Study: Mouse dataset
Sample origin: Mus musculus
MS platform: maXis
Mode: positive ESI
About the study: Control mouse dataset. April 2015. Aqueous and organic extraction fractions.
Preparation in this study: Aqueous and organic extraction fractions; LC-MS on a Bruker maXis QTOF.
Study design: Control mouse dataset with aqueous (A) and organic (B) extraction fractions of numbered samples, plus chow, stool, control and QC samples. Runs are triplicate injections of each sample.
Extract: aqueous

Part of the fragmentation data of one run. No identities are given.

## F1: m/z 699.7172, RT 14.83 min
576.3665 0.085
581.6919 0.085
589.3829 0.085
687.6345 0.085
696.0548 0.151
696.2526 0.084
696.4652 0.144
696.7108 0.146
697.0685 0.088
699.7175 1.000

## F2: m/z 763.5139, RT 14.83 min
101.0712 0.471
184.0708 1.000
707.2309 0.291
759.8529 0.283
760.1854 0.644
760.5225 0.432
761.5090 0.327
761.7636 0.387
762.0123 0.437
763.5150 0.552

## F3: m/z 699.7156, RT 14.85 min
175.1306 0.121
308.1805 0.118
359.8803 0.136
380.2446 0.174
431.2755 0.134
450.9495 0.145
634.7377 0.118
695.1153 0.123
696.2110 0.160
699.7169 1.000

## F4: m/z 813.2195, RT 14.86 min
308.1805 0.074
439.2626 0.074
453.2897 0.073
654.7540 0.076
699.4510 0.071
759.8422 0.076
794.1748 0.109
795.0543 0.076
809.0620 0.089
813.2178 1.000

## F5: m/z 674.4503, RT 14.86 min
336.2246 0.286
381.2600 0.295
402.2481 0.304
431.7799 0.286
437.2953 0.344
440.2868 0.313
451.8628 0.370
497.8287 0.326
584.3831 0.309
674.4487 1.000

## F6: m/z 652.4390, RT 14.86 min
173.9580 0.203
351.7265 0.203
454.7782 0.209
493.6634 0.194
518.3199 0.244
519.3399 0.226
588.6439 0.209
627.4331 0.197
650.7827 0.212
652.4355 1.000

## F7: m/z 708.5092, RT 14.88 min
495.2617 0.726
496.2762 0.291
551.3293 1.000
607.3853 0.932
608.3903 0.481
663.4541 0.845
664.4625 0.462
688.9774 0.299
706.4721 0.310
706.8331 0.334

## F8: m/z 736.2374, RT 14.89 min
184.0720 0.218
380.2403 0.127
613.3947 0.172
718.4857 0.122
732.7468 0.205
732.9816 0.141
733.2358 0.246
733.4647 0.202
733.7375 0.121
736.2374 1.000

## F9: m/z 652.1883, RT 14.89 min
201.9016 0.119
359.2124 0.126
430.9410 0.130
484.0050 0.180
488.3098 0.124
498.8641 0.124
548.4372 0.122
648.9431 0.141
650.4864 0.146
652.1815 1.000

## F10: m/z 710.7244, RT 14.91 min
439.2068 0.226
494.9783 0.218
495.2655 0.372
496.2709 0.214
551.3297 0.566
607.3903 0.412
608.3978 0.288
663.4393 0.292
665.4702 0.243
710.7238 1.000

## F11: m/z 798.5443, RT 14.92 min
744.8523 0.150
745.1803 0.122
778.8572 0.184
779.5488 0.122
794.7753 0.132
795.0322 0.168
795.2883 0.128
795.5170 0.106
796.0324 0.128
798.5475 1.000

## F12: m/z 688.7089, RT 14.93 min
195.0053 0.102
408.2562 0.095
548.4004 0.107
555.3715 0.111
641.8936 0.103
685.4316 0.256
685.7189 0.139
685.9686 0.090
686.4441 0.179
688.7075 1.000

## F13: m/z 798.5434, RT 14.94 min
233.1726 0.114
431.7763 0.077
744.8440 0.104
775.1876 0.063
778.8535 0.067
784.3149 0.071
794.7641 0.062
795.0258 0.104
795.5326 0.097
798.5448 1.000

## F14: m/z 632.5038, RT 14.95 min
151.0749 0.116
217.1425 0.208
339.1787 0.145
353.1933 0.175
355.2105 0.131
366.2106 0.168
616.4659 0.296
617.4736 0.165
619.0569 0.160
632.5038 1.000

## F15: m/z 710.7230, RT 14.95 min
247.8196 0.261
395.2362 0.281
495.2740 0.764
551.3270 0.535
552.3254 0.429
607.3922 0.703
663.4590 0.348
707.1365 0.380
708.0638 0.400
710.7224 1.000

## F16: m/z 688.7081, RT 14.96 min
194.9995 0.106
503.3147 0.105
532.3329 0.105
561.7067 0.124
684.7037 0.118
685.4289 0.167
685.7195 0.112
686.1144 0.114
686.4389 0.224
688.7095 1.000

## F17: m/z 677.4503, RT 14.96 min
151.0887 0.154
438.2827 0.158
547.8501 0.162
663.4505 0.158
667.8099 0.170
671.5180 0.178
674.4484 0.234
674.7072 0.237
674.9534 0.218
677.4484 1.000

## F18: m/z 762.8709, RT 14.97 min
175.1345 0.465
184.0751 1.000
380.2506 0.425
389.2612 0.356
409.7692 0.438
543.3362 0.349
759.5018 0.365
759.5159 0.335
759.8612 0.721
760.1649 0.402

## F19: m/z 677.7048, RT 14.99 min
388.7538 0.133
495.2688 0.178
518.3381 0.167
563.8689 0.133
673.9802 0.143
674.2695 0.125
674.4487 0.190
674.6898 0.207
675.4431 0.144
677.7007 1.000

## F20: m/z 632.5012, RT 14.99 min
338.1736 0.153
455.9844 0.141
549.1877 0.120
594.4089 0.119
616.4785 0.274
617.4617 0.146
630.1638 0.190
630.5378 0.135
630.6893 0.144
632.5008 1.000

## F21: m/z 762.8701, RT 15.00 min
184.0737 0.607
331.2110 0.364
467.8025 0.445
525.3544 0.614
583.3973 0.375
679.4583 0.434
701.8006 0.382
721.7219 0.416
759.5101 0.445
760.1841 1.000

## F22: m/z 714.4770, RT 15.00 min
206.1413 0.123
353.2099 0.114
543.9997 0.116
677.7261 0.136
699.9565 0.242
710.7182 0.171
710.9531 0.237
711.4838 0.273
712.3105 0.157
714.4788 1.000

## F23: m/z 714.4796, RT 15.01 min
402.9251 0.125
446.2791 0.123
646.5455 0.118
647.5530 0.123
696.2022 0.147
699.9683 0.209
704.8529 0.149
711.1994 0.193
711.4797 0.136
714.4799 1.000

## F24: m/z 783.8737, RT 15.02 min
146.9813 0.107
184.0721 0.293
680.4337 0.119
725.2500 0.181
764.1844 0.229
764.5207 0.191
765.1915 0.172
780.1951 0.206
780.5229 0.127
783.8653 1.000

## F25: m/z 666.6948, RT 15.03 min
313.1935 0.108
475.3138 0.113
505.2679 0.120
555.0288 0.113
651.9282 0.129
652.1728 0.115
652.7138 0.110
663.1974 0.347
663.4402 0.211
666.6974 1.000

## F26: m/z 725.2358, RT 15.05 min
305.8654 0.142
427.9267 0.145
517.3335 0.140
576.3771 0.142
703.2260 0.155
711.4939 0.138
721.7177 0.151
721.9955 0.151
722.9800 0.145
725.2408 1.000

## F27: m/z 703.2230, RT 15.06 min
449.0167 0.159
453.2862 0.168
577.3762 0.149
688.7035 0.380
689.5029 0.138
699.7097 0.340
699.9628 0.168
699.9786 0.164
700.2129 0.236
703.2185 1.000

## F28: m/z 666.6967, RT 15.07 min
316.2124 0.208
393.7498 0.205
415.9283 0.214
417.7609 0.202
445.7666 0.217
615.4078 0.208
663.1893 0.220
663.4428 0.471
663.7014 0.315
666.6943 1.000

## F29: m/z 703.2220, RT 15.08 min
415.9214 0.145
658.4061 0.157
688.7125 0.220
688.9712 0.146
699.7216 0.230
700.2139 0.236
700.4745 0.216
700.7870 0.202
701.1450 0.173
703.2259 1.000

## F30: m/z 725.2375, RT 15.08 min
539.3220 0.140
685.4399 0.180
686.4468 0.149
692.4583 0.144
700.7946 0.147
710.7346 0.152
721.9774 0.306
722.2200 0.145
723.5363 0.175
725.2313 1.000
